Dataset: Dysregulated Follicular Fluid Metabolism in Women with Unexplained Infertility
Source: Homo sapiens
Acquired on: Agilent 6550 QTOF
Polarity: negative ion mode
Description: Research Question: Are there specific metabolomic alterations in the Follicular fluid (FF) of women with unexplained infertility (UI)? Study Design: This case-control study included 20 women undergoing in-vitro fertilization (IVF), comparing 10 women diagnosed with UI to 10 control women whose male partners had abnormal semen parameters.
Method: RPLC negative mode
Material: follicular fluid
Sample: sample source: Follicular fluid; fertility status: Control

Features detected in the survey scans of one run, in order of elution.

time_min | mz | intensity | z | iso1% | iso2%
7.47 | 556.3085 | 1.2e4 | 1 | 28 | -
7.47 | 493.3001 | 9.6e3 | 1 | 34 | -
7.53 | 797.3815 | 2.4e5 | 1 | 34 | 37
7.53 | 807.4095 | 8.5e4 | 1 | 34 | 8
7.53 | 498.2799 | 7.5e4 | 1 | 28 | 8
7.53 | 643.2312 | 5.8e4 | 1 | 33 | 34
7.53 | 713.3606 | 3.6e4 | - | - | -
7.53 | 481.2680 | 2.5e4 | 1 | 28 | -
7.53 | 736.4300 | 1.9e4 | 1 | 41 | 14
7.53 | 607.2534 | 1.6e4 | 1 | 37 | -
7.53 | 653.2591 | 1.3e4 | 1 | 38 | -
7.53 | 723.3892 | 7.8e3 | - | - | -
7.60 | 714.4504 | 1.7e5 | 1 | 39 | 11
7.60 | 991.4941 | 5.8e4 | 1 | 41 | 39
7.60 | 873.4068 | 5.3e4 | 1 | 44 | 16
7.60 | 776.4607 | 1.8e4 | 1 | 39 | -
7.60 | 333.1260 | 1.4e4 | 1 | 16 | -
7.60 | 415.2757 | 1.2e4 | 1 | 29 | -
7.60 | 713.4522 | 1.1e4 | - | - | -
7.66 | 323.0994 | 7.4e4 | 1 | 14 | 33
7.72 | 553.2757 | 1.9e5 | 1 | 23 | 10
7.72 | 841.4075 | 1.5e5 | 1 | 35 | 36
7.72 | 851.4349 | 5.7e4 | 1 | 38 | 10
7.72 | 757.3864 | 2.4e4 | - | - | -
7.72 | 759.3865 | 9.0e3 | - | - | -
7.72 | 315.2464 | 7.7e3 | 1 | 19 | -
7.78 | 265.1432 | 1.1e7 | 1 | 17 | 6
7.78 | 531.2933 | 7.1e4 | 1 | 27 | 12
7.84 | 366.2340 | 2.8e4 | 1 | 25 | 33
7.84 | 596.4088 | 1.2e4 | 1 | 33 | -
7.84 | 330.2573 | 8.8e3 | 1 | 21 | -
7.90 | 885.4335 | 9.4e4 | 1 | 38 | 36
7.90 | 160.8368 | 4.0e4 | - | - | -
7.90 | 162.8339 | 3.6e4 | - | - | -
7.90 | 895.4617 | 3.5e4 | 1 | 35 | -
7.90 | 801.4123 | 1.7e4 | - | - | -
7.90 | 164.8309 | 1.2e4 | - | - | -
7.96 | 391.2784 | 1.9e6 | 1 | 24 | 3
7.96 | 427.2550 | 5.1e5 | 1 | 27 | 34
7.96 | 783.5665 | 1.8e5 | 1 | 48 | 12
7.96 | 449.2407 | 6.5e4 | 1 | 29 | 23
7.96 | 679.4110 | 2.4e4 | 1 | 37 | 15
7.96 | 447.3016 | 1.4e4 | - | - | -
7.96 | 657.4286 | 1.3e4 | 1 | 46 | -
8.02 | 437.2823 | 6.2e4 | 1 | 25 | 5
8.02 | 293.2054 | 3.7e4 | 1 | 19 | -
8.02 | 998.5889 | 2.6e4 | 1 | 49 | -
8.02 | 284.2167 | 1.3e4 | - | - | -
8.02 | 459.2642 | 9.2e3 | 1 | 30 | -
8.02 | 805.5444 | 7.9e3 | 1 | 54 | -
8.07 | 732.4385 | 2.3e5 | 1 | 34 | 11
8.07 | 858.5734 | 5.3e4 | 1 | 48 | 12
8.07 | 929.4595 | 5.1e4 | 1 | 39 | 39
8.07 | 939.4874 | 1.9e4 | 1 | 46 | -
8.07 | 894.5481 | 1.9e4 | 1 | 54 | 43
8.13 | 452.2706 | 1.8e5 | 1 | 20 | 3
8.13 | 502.2634 | 1.5e5 | 1 | 20 | -
8.13 | 764.4400 | 1.2e4 | 1 | 45 | -
8.20 | 297.1473 | 4.7e5 | 1 | 17 | 5
8.20 | 309.1676 | 1.3e5 | 1 | 15 | -
8.20 | 512.2908 | 1.0e5 | 1 | 23 | 5
8.20 | 884.5882 | 2.6e4 | 1 | 50 | -
8.20 | 973.4845 | 2.5e4 | 1 | 44 | 45
8.20 | 983.5139 | 1.3e4 | 1 | 51 | -
8.20 | 920.5629 | 1.0e4 | 1 | 53 | 48
8.25 | 758.4539 | 1.4e5 | 1 | 37 | -
8.25 | 377.1935 | 2.1e4 | 1 | 20 | 9
8.25 | 552.2781 | 1.8e4 | - | - | -
8.25 | 782.4517 | 1.4e4 | - | - | -
8.25 | 790.4544 | 1.1e4 | 1 | 43 | -
8.29 | 478.2860 | 1.6e5 | 1 | 22 | -
8.29 | 528.2803 | 1.5e5 | 1 | 26 | -
8.29 | 353.1935 | 8.3e4 | 1 | 16 | 7
8.29 | 746.4525 | 1.4e4 | 1 | 44 | 15
8.29 | 742.4214 | 1.1e4 | 1 | 48 | -
8.29 | 946.5784 | 9.3e3 | - | - | -
8.29 | 804.4756 | 8.1e3 | 1 | 51 | -
8.35 | 538.3068 | 1.6e5 | 1 | 25 | -
8.35 | 397.2137 | 5.3e4 | - | - | -
8.35 | 311.2155 | 3.8e4 | 1 | 15 | -
8.35 | 910.6040 | 2.8e4 | 1 | 52 | 17
8.35 | 275.1626 | 2.6e4 | 1 | 16 | 8
8.35 | 569.2635 | 2.5e4 | 1 | 30 | -
8.35 | 516.2782 | 1.9e4 | 1 | 24 | 37
8.35 | 562.3063 | 1.7e4 | 1 | 35 | -
8.35 | 321.1677 | 1.6e4 | 1 | 18 | 39
8.35 | 586.3045 | 9.2e3 | 1 | 38 | -
8.40 | 784.4703 | 3.2e5 | 1 | 39 | 11
8.40 | 431.3091 | 8.2e4 | 1 | 30 | 6
8.40 | 808.4692 | 5.0e4 | 1 | 40 | 13
8.40 | 526.3025 | 2.7e4 | 1 | 27 | -
8.40 | 816.4729 | 2.6e4 | 1 | 40 | 18
8.40 | 295.2215 | 2.0e4 | 1 | 21 | -
8.40 | 429.2915 | 1.1e4 | - | - | -
8.40 | 638.3205 | 1.0e4 | 1 | 36 | -
8.46 | 476.2710 | 2.1e5 | 1 | 22 | -
8.46 | 467.2842 | 1.6e4 | - | - | -
8.50 | 504.3026 | 7.2e5 | 1 | 26 | -
8.50 | 554.2947 | 7.1e5 | 1 | 28 | 34
8.50 | 578.2936 | 1.5e5 | 1 | 27 | 31
8.50 | 500.2705 | 1.2e5 | 1 | 28 | -
8.50 | 830.4897 | 4.6e4 | 1 | 46 | 19
8.50 | 995.5961 | 2.9e4 | 1 | 54 | 21
8.50 | 642.3421 | 2.2e4 | 1 | 37 | 9
8.50 | 547.3059 | 1.8e4 | 1 | 29 | -
8.50 | 571.3007 | 1.0e4 | 1 | 33 | -
8.50 | 854.4879 | 9.1e3 | 1 | 47 | -
8.55 | 564.3231 | 1.3e6 | 1 | 29 | -
8.55 | 588.3226 | 2.6e5 | 1 | 29 | -
8.55 | 441.2456 | 2.2e4 | - | - | -
8.55 | 666.3419 | 1.0e4 | 1 | 40 | -
8.62 | 442.2649 | 6.4e4 | 1 | 25 | 30
8.62 | 524.2702 | 4.0e4 | 1 | 28 | -
8.62 | 602.2923 | 1.8e4 | 1 | 33 | -
8.62 | 971.5963 | 1.3e4 | 1 | 54 | -
8.62 | 485.2728 | 1.3e4 | 1 | 27 | -
8.66 | 619.2811 | 6.0e5 | 1 | 31 | -
8.66 | 311.1635 | 4.9e5 | 1 | 18 | 5
8.66 | 595.2812 | 3.8e5 | 1 | 26 | -
8.66 | 612.3212 | 3.4e4 | 1 | 34 | -
8.66 | 594.3427 | 2.3e4 | - | - | -
8.66 | 552.3009 | 1.6e4 | 1 | 35 | -
8.73 | 760.4698 | 6.6e4 | 1 | 37 | 13
8.73 | 466.2687 | 4.5e4 | 1 | 31 | -
8.77 | 394.2666 | 1.8e5 | 1 | 21 | 28
8.77 | 321.2323 | 3.7e4 | 1 | 18 | -
8.77 | 358.2895 | 2.5e4 | 1 | 20 | -
8.77 | 523.3066 | 1.1e4 | - | - | -
8.77 | 404.2943 | 9.8e3 | 1 | 28 | 91
8.77 | 319.2218 | 8.8e3 | 1 | 27 | -
8.82 | 806.4898 | 4.2e4 | 1 | 44 | -
8.82 | 643.2792 | 2.1e4 | 1 | 36 | -
8.82 | 668.3571 | 1.0e4 | 1 | 35 | -
8.89 | 271.2227 | 1.7e5 | 1 | 15 | 2
8.89 | 297.2377 | 5.5e4 | 1 | 18 | -
8.89 | 620.3564 | 2.7e4 | - | - | -
8.89 | 526.2881 | 1.3e4 | 1 | 40 | -
8.93 | 420.2819 | 9.0e4 | 1 | 26 | 31
8.93 | 549.3226 | 1.1e4 | 1 | 33 | -
9.00 | 468.2804 | 6.1e4 | 1 | 28 | 35
9.00 | 365.2631 | 3.5e4 | 1 | 24 | -
9.00 | 384.3042 | 1.3e4 | 1 | 29 | -
9.00 | 407.2737 | 8.7e3 | - | - | -
9.00 | 973.6114 | 8.7e3 | 1 | 58 | -
9.00 | 421.2202 | 8.2e3 | - | - | -
9.04 | 540.3236 | 2.0e6 | 1 | 25 | 4
9.04 | 480.3030 | 1.2e6 | 1 | 25 | 4
9.04 | 590.3375 | 7.6e4 | 1 | 29 | -
9.09 | 347.2532 | 1.0e5 | 1 | 23 | -
9.09 | 453.3132 | 1.0e4 | - | - | -
9.16 | 323.2533 | 7.9e4 | 1 | 21 | -
9.16 | 436.2771 | 2.2e4 | - | - | -
9.16 | 614.3342 | 1.3e4 | 1 | 38 | -
9.20 | 530.2958 | 8.5e5 | 1 | 25 | 34
9.20 | 621.2954 | 1.7e5 | 1 | 29 | -
9.20 | 279.2282 | 8.3e4 | 1 | 20 | -
9.20 | 415.3146 | 3.0e4 | 1 | 32 | -
9.20 | 303.2276 | 3.0e4 | 1 | 23 | -
9.20 | 571.2810 | 1.9e4 | 1 | 28 | -
9.20 | 537.3218 | 1.1e4 | - | - | -
9.20 | 497.2883 | 1.0e4 | 1 | 36 | -
9.20 | 389.2624 | 9.4e3 | 1 | 41 | -
9.25 | 580.3080 | 3.7e4 | 1 | 29 | -
9.25 | 327.2283 | 3.7e4 | 1 | 21 | -
9.25 | 409.2890 | 1.9e4 | 1 | 31 | -
9.25 | 477.3124 | 7.8e3 | - | - | -
9.29 | 566.3393 | 5.0e5 | 1 | 29 | -
9.29 | 506.3186 | 3.0e5 | 1 | 26 | -
9.29 | 820.5060 | 6.5e4 | 1 | 42 | 14
9.29 | 645.2941 | 1.6e4 | 1 | 34 | -
9.29 | 928.5561 | 1.6e4 | 1 | 53 | 25
9.29 | 523.9240 | 1.2e4 | 1 | 24 | 64
9.29 | 604.3012 | 8.7e3 | 1 | 32 | -
9.34 | 556.3102 | 3.4e5 | 1 | 26 | -
9.34 | 597.2966 | 1.8e5 | 1 | 26 | -
9.34 | 391.2792 | 1.2e5 | 1 | 25 | -
9.34 | 534.9405 | 6.7e4 | 1 | 23 | 64
9.34 | 479.3290 | 2.4e4 | - | - | -
9.34 | 846.5207 | 2.2e4 | 1 | 48 | -
9.34 | 952.5558 | 8.2e3 | 1 | 48 | -
9.40 | 433.2299 | 2.0e5 | 1 | 20 | -
9.40 | 293.1739 | 1.3e5 | 1 | 15 | 5
9.40 | 457.2292 | 7.7e4 | 1 | 22 | -
9.40 | 255.2278 | 5.9e4 | 1 | 16 | -
9.40 | 507.3586 | 3.6e4 | - | - | -
9.40 | 524.3274 | 2.1e4 | 1 | 46 | -
9.40 | 482.3472 | 1.7e4 | - | - | -
9.40 | 514.3001 | 1.6e4 | 1 | 32 | -
9.40 | 411.3036 | 1.5e4 | - | - | -
9.40 | 616.3519 | 1.1e4 | 1 | 40 | -
9.40 | 455.3628 | 9.7e3 | 1 | 32 | -
9.40 | 954.5706 | 8.8e3 | 1 | 49 | -
9.40 | 525.3708 | 8.4e3 | - | - | -
9.45 | 325.1794 | 1.1e6 | 1 | 19 | 5
9.45 | 393.2938 | 4.0e4 | 1 | 27 | -
9.45 | 526.3430 | 3.6e4 | 1 | 29 | 8
9.45 | 457.3456 | 3.3e4 | 1 | 28 | -
9.45 | 516.3130 | 2.5e4 | 1 | 36 | 35
9.45 | 435.3050 | 2.4e4 | - | - | -
9.45 | 455.3308 | 1.5e4 | 1 | 32 | -
9.45 | 349.2669 | 1.3e4 | 1 | 25 | -
9.45 | 373.2685 | 9.8e3 | 1 | 31 | -
9.45 | 606.3203 | 8.2e3 | 1 | 39 | 96
9.45 | 413.3138 | 7.9e3 | - | - | -
9.49 | 422.2983 | 1.9e5 | 1 | 25 | 29
9.49 | 483.3615 | 8.7e4 | 1 | 26 | -
9.49 | 437.3207 | 7.3e4 | 1 | 28 | -
9.49 | 325.2692 | 7.0e4 | - | - | -
9.49 | 299.2537 | 6.4e4 | 1 | 18 | -
9.49 | 337.1992 | 4.8e4 | 1 | 22 | -
9.49 | 461.3202 | 4.1e4 | 1 | 30 | -
9.49 | 554.3358 | 3.9e4 | 1 | 30 | -
9.49 | 381.2259 | 3.1e4 | 1 | 21 | -
9.49 | 544.3131 | 2.6e4 | 1 | 29 | 32
9.49 | 425.3158 | 2.5e4 | - | - | -
9.49 | 592.3518 | 2.1e4 | 1 | 37 | -
9.49 | 447.3047 | 2.1e4 | - | - | -
9.49 | 622.3742 | 1.9e4 | 1 | 33 | -
9.49 | 582.3152 | 1.9e4 | 1 | 36 | -
9.49 | 834.5206 | 1.8e4 | 1 | 50 | 19
9.49 | 505.3441 | 1.5e4 | - | - | -
9.49 | 386.3216 | 1.2e4 | 1 | 27 | -
9.49 | 417.3274 | 9.7e3 | 1 | 31 | -
9.49 | 647.3096 | 9.1e3 | 1 | 39 | -
9.49 | 527.3836 | 7.7e3 | 1 | 34 | -
9.53 | 449.3203 | 3.7e4 | 1 | 32 | -
9.53 | 329.2428 | 3.2e4 | 1 | 21 | -
9.53 | 479.2784 | 2.9e4 | - | - | -
9.53 | 552.3595 | 2.4e4 | - | - | -
9.53 | 494.3202 | 2.3e4 | - | - | -
9.53 | 425.2520 | 2.0e4 | 1 | 31 | 34
9.53 | 469.3469 | 2.0e4 | 1 | 31 | -
9.53 | 417.2950 | 1.8e4 | 1 | 32 | -
9.53 | 448.3085 | 1.7e4 | - | - | -
9.53 | 491.2792 | 1.6e4 | - | - | -
9.53 | 397.2010 | 1.4e4 | 1 | 25 | -
9.53 | 459.3050 | 9.8e3 | - | - | -
9.53 | 305.2459 | 9.7e3 | - | - | -
9.53 | 426.3079 | 7.8e3 | - | - | -
9.59 | 281.2434 | 1.1e5 | 1 | 19 | -
9.59 | 441.3498 | 2.7e4 | 1 | 26 | -
9.59 | 623.3065 | 1.5e4 | - | - | -
9.59 | 395.3094 | 1.4e4 | 1 | 31 | -
9.59 | 487.3343 | 1.4e4 | 1 | 32 | -
9.59 | 405.2951 | 1.2e4 | 1 | 30 | -
9.59 | 375.2836 | 1.1e4 | - | - | -
9.59 | 313.2325 | 9.9e3 | - | - | -
9.59 | 549.3702 | 8.7e3 | - | - | -
9.65 | 339.1950 | 6.0e5 | 1 | 20 | 5
9.65 | 463.3365 | 2.1e5 | - | - | -
9.65 | 439.3371 | 1.2e5 | 1 | 25 | -
9.65 | 489.3513 | 1.0e5 | 1 | 30 | -
9.65 | 464.3339 | 6.0e4 | - | - | -
9.65 | 485.3763 | 5.5e4 | 1 | 29 | 7
9.65 | 451.3357 | 5.4e4 | 1 | 31 | -
9.65 | 409.2298 | 3.3e4 | 1 | 20 | -
9.65 | 459.2438 | 2.8e4 | 1 | 24 | -
9.65 | 551.3857 | 1.7e4 | - | - | -
9.65 | 407.3093 | 1.5e4 | 1 | 27 | -
9.65 | 415.2185 | 1.1e4 | 1 | 22 | -
9.65 | 327.2828 | 8.8e3 | - | - | -
9.69 | 419.3104 | 5.0e4 | 1 | 27 | -
9.69 | 492.3393 | 4.3e4 | - | - | -
9.69 | 848.5364 | 2.9e4 | 1 | 46 | 16
9.69 | 331.2581 | 2.2e4 | 1 | 24 | -
9.69 | 986.6912 | 1.0e4 | 1 | 63 | -
9.69 | 956.5873 | 9.6e3 | 1 | 53 | -
9.69 | 369.3264 | 7.7e3 | - | - | -
9.74 | 465.3518 | 2.2e5 | 1 | 28 | -
9.74 | 453.3503 | 4.2e4 | 1 | 27 | -
9.74 | 431.3095 | 1.3e4 | 1 | 34 | -
9.78 | 568.3550 | 1.4e6 | 1 | 29 | 5
9.78 | 558.3262 | 1.0e6 | 1 | 27 | 34
9.78 | 508.3347 | 7.8e5 | 1 | 28 | 5
9.78 | 788.5008 | 3.1e4 | 1 | 41 | 15
9.78 | 862.5520 | 3.0e4 | 1 | 49 | 17
9.78 | 409.3256 | 1.8e4 | 1 | 29 | -
9.78 | 475.3431 | 1.5e4 | - | - | -
9.78 | 988.7056 | 1.3e4 | 1 | 57 | -
9.78 | 440.3732 | 1.3e4 | - | - | -
9.78 | 413.3545 | 9.7e3 | - | - | -
9.78 | 636.3411 | 8.9e3 | 1 | 33 | -
9.78 | 307.2596 | 8.3e3 | - | - | -
9.85 | 421.3262 | 7.8e4 | - | - | -
9.85 | 435.2442 | 3.5e4 | 1 | 24 | -
9.85 | 443.3101 | 2.3e4 | 1 | 37 | -
9.85 | 594.3687 | 1.5e4 | 1 | 39 | -
9.85 | 667.3076 | 1.5e4 | 1 | 36 | -
9.85 | 975.4852 | 1.3e4 | 1 | 57 | 23
9.85 | 584.3395 | 1.2e4 | 1 | 51 | 41
9.85 | 397.3257 | 1.1e4 | 1 | 28 | -
9.85 | 315.2480 | 1.1e4 | - | - | -
9.85 | 961.4693 | 9.9e3 | 1 | 55 | -
9.89 | 671.2598 | 7.0e5 | 1 | 36 | 36
9.89 | 467.3679 | 4.6e5 | 1 | 29 | 10
9.89 | 681.2876 | 1.5e5 | 1 | 32 | 7
9.89 | 509.3750 | 1.2e5 | 1 | 25 | -
9.89 | 357.2740 | 8.5e4 | 1 | 25 | -
9.89 | 433.3268 | 4.9e4 | 1 | 26 | -
9.89 | 553.3998 | 3.3e4 | 1 | 38 | -
9.89 | 990.7223 | 2.6e4 | 1 | 53 | 22
9.89 | 660.8355 | 2.5e4 | 1 | 24 | 66
9.89 | 555.4150 | 2.0e4 | 1 | 34 | -
9.89 | 901.4337 | 1.4e4 | 1 | 50 | -
9.89 | 755.1252 | 9.7e3 | 1 | 32 | 38
9.89 | 503.3430 | 7.9e3 | - | - | -
9.94 | 537.4096 | 6.7e5 | 1 | 35 | -
9.94 | 653.2937 | 3.9e5 | 1 | 32 | 6
9.94 | 535.3926 | 8.1e4 | 1 | 33 | -
9.94 | 423.3410 | 5.7e4 | 1 | 26 | -
9.94 | 513.4069 | 5.5e4 | 1 | 28 | -
9.94 | 599.3117 | 4.9e4 | 1 | 28 | 7
9.94 | 283.2588 | 4.8e4 | 1 | 20 | -
9.94 | 533.3765 | 3.8e4 | - | - | -
9.94 | 411.3414 | 3.2e4 | 1 | 27 | -
9.94 | 968.6827 | 2.3e4 | 1 | 58 | -
9.94 | 391.2196 | 2.1e4 | 1 | 21 | -
9.94 | 534.3732 | 1.4e4 | - | - | -
9.94 | 497.3760 | 1.4e4 | 1 | 30 | -
9.94 | 367.2257 | 1.4e4 | - | - | -
9.94 | 557.4305 | 7.8e3 | - | - | -
9.99 | 445.3266 | 4.1e5 | 1 | 27 | -
9.99 | 491.3673 | 1.8e5 | 1 | 29 | -
9.99 | 511.3931 | 1.5e5 | 1 | 28 | -
9.99 | 441.3877 | 1.1e5 | 1 | 27 | 4
9.99 | 435.3411 | 6.8e4 | 1 | 26 | -
9.99 | 479.3646 | 3.2e4 | - | - | -
9.99 | 421.3601 | 2.0e4 | 1 | 31 | -
9.99 | 970.6967 | 1.9e4 | 1 | 50 | -
9.99 | 499.3848 | 1.2e4 | - | - | -
9.99 | 399.3207 | 1.0e4 | 1 | 30 | -
9.99 | 972.7088 | 9.8e3 | 1 | 53 | -
9.99 | 401.3349 | 9.6e3 | 1 | 28 | -
9.99 | 478.3639 | 8.9e3 | - | - | -
10.04 | 539.4249 | 1.3e6 | 1 | 34 | 7
10.04 | 447.3421 | 3.6e5 | 1 | 26 | -
10.04 | 517.3831 | 2.4e5 | 1 | 31 | -
10.04 | 397.3620 | 4.3e4 | 1 | 26 | -
10.04 | 481.3804 | 1.9e4 | 1 | 27 | -
10.04 | 471.3401 | 1.8e4 | 1 | 34 | -
10.04 | 409.3607 | 1.8e4 | 1 | 29 | -
10.04 | 403.3513 | 1.3e4 | 1 | 25 | -
10.04 | 353.2049 | 1.1e4 | 1 | 26 | -
10.04 | 459.3414 | 1.1e4 | 1 | 36 | -
10.04 | 565.3334 | 1.1e4 | - | - | -
10.04 | 544.3421 | 9.2e3 | - | - | -
10.08 | 493.3834 | 3.3e5 | 1 | 28 | -
10.08 | 519.3987 | 2.9e5 | - | - | -
10.08 | 449.3574 | 2.8e5 | 1 | 26 | -
10.08 | 425.3575 | 1.5e5 | 1 | 26 | 12
10.08 | 563.4229 | 3.8e4 | 1 | 38 | -
10.08 | 515.3666 | 3.6e4 | 1 | 34 | -
10.08 | 437.3554 | 3.4e4 | 1 | 28 | -
10.08 | 561.4061 | 3.1e4 | 1 | 34 | -
10.08 | 583.4483 | 2.4e4 | 1 | 35 | 25
10.08 | 381.2376 | 1.8e4 | 1 | 27 | -
10.08 | 581.4339 | 1.5e4 | - | - | -
10.08 | 321.2064 | 1.2e4 | - | - | -
10.08 | 819.1381 | 1.2e4 | 1 | 27 | 35
10.08 | 359.2886 | 1.2e4 | 1 | 26 | -
10.08 | 554.3737 | 1.2e4 | - | - | -
10.08 | 485.3305 | 8.9e3 | - | - | -
10.08 | 341.2637 | 8.0e3 | - | - | -
10.08 | 507.3166 | 7.8e3 | - | - | -
10.12 | 473.3570 | 1.8e5 | 1 | 26 | -
10.12 | 565.4399 | 1.5e5 | 1 | 32 | -
10.12 | 611.4792 | 6.1e4 | 1 | 32 | -
10.12 | 607.4494 | 4.3e4 | 1 | 35 | -
10.12 | 461.3538 | 1.8e4 | 1 | 36 | -
10.12 | 605.4337 | 1.7e4 | 1 | 40 | -
10.12 | 555.3743 | 1.1e4 | - | - | -
10.12 | 417.2342 | 1.0e4 | 1 | 26 | -
10.17 | 495.3988 | 2.9e5 | 1 | 28 | 8
10.17 | 609.4649 | 9.1e4 | 1 | 34 | -
10.17 | 451.3719 | 6.8e4 | 1 | 28 | -
10.17 | 411.3777 | 6.3e4 | 1 | 27 | -
10.17 | 423.3758 | 2.6e4 | 1 | 28 | -
10.17 | 625.4573 | 1.0e4 | 1 | 39 | -
10.17 | 637.2981 | 9.6e3 | - | - | -
10.21 | 591.4561 | 4.6e5 | 1 | 34 | -
10.21 | 567.4562 | 3.5e5 | 1 | 36 | -
10.21 | 475.3723 | 1.0e5 | 1 | 29 | -
10.21 | 545.4138 | 8.4e4 | 1 | 34 | -
10.21 | 589.4393 | 8.4e4 | 1 | 36 | -
10.21 | 499.3730 | 2.2e4 | 1 | 30 | -
10.21 | 587.4253 | 1.9e4 | 1 | 36 | -
10.21 | 463.3690 | 1.7e4 | 1 | 31 | -
10.21 | 543.3975 | 1.5e4 | 1 | 42 | -
10.21 | 883.1503 | 1.3e4 | 1 | 29 | 34
10.21 | 385.3050 | 1.3e4 | 1 | 30 | -
10.21 | 527.4214 | 1.1e4 | 1 | 32 | -
10.21 | 557.3851 | 1.0e4 | - | - | -
10.21 | 667.5047 | 1.0e4 | 1 | 42 | -
10.21 | 201.7976 | 8.2e3 | - | - | -
10.21 | 437.2618 | 7.7e3 | - | - | -
10.26 | 593.4718 | 2.6e6 | 1 | 37 | -
10.26 | 473.2771 | 5.0e5 | 1 | 28 | 5
10.26 | 521.4147 | 3.9e5 | 1 | 30 | -
10.26 | 615.4524 | 5.6e4 | 1 | 38 | -
10.26 | 613.4953 | 3.9e4 | 1 | 36 | -
